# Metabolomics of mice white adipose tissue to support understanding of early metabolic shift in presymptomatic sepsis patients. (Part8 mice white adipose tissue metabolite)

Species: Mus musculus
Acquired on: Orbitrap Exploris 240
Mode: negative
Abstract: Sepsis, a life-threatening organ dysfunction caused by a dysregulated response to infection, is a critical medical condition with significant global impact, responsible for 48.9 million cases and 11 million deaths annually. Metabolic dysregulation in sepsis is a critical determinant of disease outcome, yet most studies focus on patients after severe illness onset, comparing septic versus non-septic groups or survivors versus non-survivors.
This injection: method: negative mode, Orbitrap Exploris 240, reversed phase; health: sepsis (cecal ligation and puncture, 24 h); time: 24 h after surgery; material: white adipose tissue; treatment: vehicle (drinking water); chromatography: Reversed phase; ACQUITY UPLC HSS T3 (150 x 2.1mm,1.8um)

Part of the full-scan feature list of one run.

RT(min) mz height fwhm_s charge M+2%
1.20 187.861 1.6e6 3 - -
1.20 189.858 1.1e6 3 - -
1.20 155.874 4.0e5 4 - -
1.20 118.051 3.8e5 3 - -
1.20 141.868 3.8e5 3 - -
1.20 157.872 2.7e5 4 - -
1.20 143.865 2.2e5 3 - -
1.21 195.051 6.4e5 4 1 -
1.21 173.104 4.3e5 3 - -
1.21 245.043 3.8e5 3 - -
1.22 302.101 6.8e6 3 1 2
1.22 231.932 5.7e6 3 - -
1.22 187.942 4.4e6 3 - -
1.22 146.046 3.7e6 3 1 -
1.22 242.080 3.0e6 3 1 -
1.22 215.033 7.2e5 4 1 30
1.22 232.931 5.6e5 3 1 -
1.22 165.040 5.4e5 3 - -
1.22 188.942 4.5e5 3 1 -
1.22 235.942 3.8e5 3 - -
1.22 128.035 3.6e5 3 - -
1.22 403.149 3.4e5 3 - -
1.22 229.937 2.9e5 3 - -
1.22 157.931 2.5e5 3 - -
1.24 102.949 2.7e5 4 - -
1.24 152.996 2.5e5 3 - -
1.25 126.905 1.6e7 3 - -
1.25 316.739 7.0e6 3 - -
1.25 318.737 3.2e6 3 - -
1.25 303.921 5.8e5 3 - -
1.25 306.968 3.9e5 3 - -
1.25 305.918 3.8e5 3 - -
1.27 139.985 1.4e6 3 1 9
1.27 179.056 6.0e5 5 1 -
1.27 89.024 5.2e5 19 - -
1.27 247.810 4.7e5 6 - -
1.27 225.099 4.5e5 3 - -
1.27 228.799 3.9e5 9 - -
1.27 249.808 2.4e5 5 - -
1.28 194.103 6.8e5 3 1 -
1.29 155.874 8.4e5 5 - -
1.29 157.872 6.1e5 4 - -
1.29 308.099 5.8e5 4 1 -
1.30 224.804 2.7e6 9 - -
1.30 226.801 2.0e6 9 - -
1.30 178.978 1.0e6 4 1 19
1.30 206.973 8.7e5 5 - -
1.30 136.910 2.6e5 3 - -
1.31 125.873 8.2e5 3 1 60
1.31 215.868 8.2e5 3 1 67
1.31 207.837 7.6e5 3 - -
1.31 205.840 7.3e5 3 - -
1.31 126.881 3.6e5 3 - -
1.31 239.115 3.1e5 3 - -
1.31 161.850 3.1e5 3 - -
1.31 170.871 3.1e5 3 - -
1.31 163.847 2.7e5 3 - -
1.31 209.834 2.6e5 3 - -
1.31 128.878 2.3e5 3 - -
1.31 172.868 2.2e5 3 - -
1.32 160.842 1.9e6 8 1 96
1.32 275.907 9.6e5 5 - -
1.32 197.808 8.6e5 3 - -
1.32 195.811 7.1e5 3 - -
1.32 164.836 5.8e5 8 - -
1.32 199.805 4.1e5 3 - -
1.32 237.934 2.7e5 3 - -
1.32 255.822 2.5e5 5 - -
1.34 257.819 2.3e5 5 - -
1.35 185.022 2.7e7 3 1 1
1.35 309.887 4.8e6 3 - -
1.35 406.112 4.4e6 3 1 3
1.35 231.932 2.0e6 5 - -
1.35 256.059 1.9e6 4 1 34
1.35 345.864 1.8e6 3 1 97
1.35 187.942 1.7e6 5 - -
1.35 110.985 1.1e6 3 - -
1.35 459.940 1.0e6 3 1 30
1.35 334.076 1.0e6 3 1 2
1.35 371.051 1.0e6 2 - -
1.35 347.995 8.7e5 3 1 -
1.35 423.963 5.8e5 3 1 -
1.35 313.881 5.0e5 3 - -
1.35 284.947 4.6e5 3 1 10
1.35 136.863 4.2e5 12 - -
1.35 611.000 3.3e5 2 - -
1.35 283.078 3.0e5 4 1 -
1.35 279.945 3.0e5 3 - -
1.35 307.892 2.8e5 3 - -
1.35 232.931 2.2e5 5 1 -
1.36 311.884 3.0e6 3 - -
1.36 273.910 2.2e6 5 - -
1.36 132.868 1.3e6 12 - -
1.36 349.857 5.9e5 3 1 -
1.36 202.079 5.0e5 4 1 -
1.36 369.898 3.1e5 3 - -
1.37 274.919 7.7e5 4 - -
1.37 152.002 6.7e5 3 - -
1.37 310.895 4.2e5 3 - -
1.37 283.939 2.8e5 5 - -
1.37 276.915 2.4e5 3 - -
1.37 312.893 2.4e5 3 - -
1.37 110.976 2.2e5 3 - -
1.38 68.996 1.0e6 7 - -
1.38 215.905 6.0e5 5 - -
1.38 217.902 4.0e5 5 - -
1.38 179.928 3.3e5 4 - -
1.38 157.037 3.0e5 3 - -
1.38 300.040 2.3e5 3 - -
1.39 215.160 7.4e5 3 1 -
1.39 152.120 3.6e5 3 1 -
1.39 102.949 3.4e5 9 - -
1.40 134.865 1.1e6 12 - -
1.40 206.103 3.8e5 3 - -
1.40 126.881 3.5e5 5 - -
1.40 170.871 2.6e5 5 - -
1.40 146.082 2.3e5 3 - -
1.40 136.910 2.2e5 5 - -
1.44 205.840 6.6e5 9 - -
1.44 197.808 3.2e5 8 - -
1.44 219.845 2.5e5 11 - -
1.44 195.811 2.5e5 7 - -
1.44 163.847 2.5e5 9 - -
1.44 209.834 2.2e5 4 - -
1.45 215.869 1.3e6 9 1 71
1.45 125.873 1.2e6 9 - -
1.45 127.870 7.3e5 9 - -
1.45 207.837 6.5e5 9 - -
1.45 161.850 2.5e5 9 - -
1.46 287.052 2.8e5 3 - -
1.47 256.059 8.9e5 3 1 32
1.47 334.076 7.7e5 3 1 -
1.47 160.062 7.5e5 3 1 -
1.47 283.078 2.3e5 3 - -
1.47 325.114 2.2e5 3 - -
1.48 344.947 3.7e5 4 1 52
1.51 273.910 5.6e5 3 1 57
1.51 237.934 3.2e5 3 - -
1.51 197.902 2.9e5 10 - -
1.53 155.874 9.0e5 4 - -
1.53 157.872 6.5e5 4 - -
1.53 183.848 2.8e5 3 - -
1.53 178.880 2.4e5 3 - -
1.54 287.926 2.8e5 5 - -
1.54 222.098 2.8e5 3 - -
1.54 297.955 2.2e5 2 - -
1.55 88.040 2.4e6 3 - -
1.55 235.926 2.2e6 7 - -
1.55 206.973 1.0e6 43 - -
1.55 130.062 8.6e5 2 - -
1.55 198.936 5.9e5 50 - -
1.55 160.061 2.6e5 2 - -
1.56 112.986 3.3e6 4 1 -
1.56 173.009 1.4e6 3 1 -
1.56 99.009 7.7e5 2 1 -
1.56 287.002 3.4e5 4 1 -
1.56 191.020 3.4e5 3 1 -
1.56 129.019 3.3e5 3 - -
1.56 347.025 3.3e5 3 - -
1.56 111.009 2.8e5 3 - -
1.56 142.999 2.6e5 3 - -
1.57 305.013 3.7e6 4 1 2
1.57 226.996 2.5e6 3 1 34
1.57 315.885 8.3e5 4 1 60
1.57 254.015 3.7e5 3 - -
1.57 279.908 2.9e5 5 - -
1.57 325.913 2.9e5 4 1 33
1.57 289.937 2.5e5 4 - -
1.58 99.009 3.8e5 3 1 -
1.59 166.018 5.7e5 3 - -
1.61 133.014 6.8e5 3 1 -
1.66 127.870 8.5e5 4 - -
1.66 207.837 6.7e5 28 - -
1.66 205.840 6.2e5 28 - -
1.66 100.934 2.6e5 3 - -
1.66 163.847 2.5e5 27 - -
1.66 161.850 2.5e5 28 - -
1.66 209.834 2.2e5 27 - -
1.68 102.949 2.7e5 7 - -
1.72 111.020 2.4e5 2 1 -
1.73 155.010 3.4e5 4 - -
1.73 289.904 2.7e5 4 1 29
1.73 299.932 2.3e5 4 - -
1.74 215.869 1.7e6 28 - -
1.74 125.873 1.5e6 17 - -
1.74 135.902 1.4e6 17 1 32
1.74 217.866 1.0e6 28 - -
1.74 127.870 9.6e5 13 1 15
1.81 102.949 3.0e5 13 - -
1.83 178.978 9.2e5 43 - -
1.83 68.996 4.4e5 7 - -
1.84 160.842 3.5e5 6 1 100
1.89 225.897 1.8e6 28 1 33
1.89 145.931 1.5e6 19 - -
1.89 207.931 5.7e5 29 - -
1.92 145.931 1.2e6 11 - -
1.93 68.996 3.9e5 5 - -
1.96 219.845 2.2e5 30 - -
1.97 317.937 4.2e5 3 1 59
2.02 229.874 2.1e5 30 - -
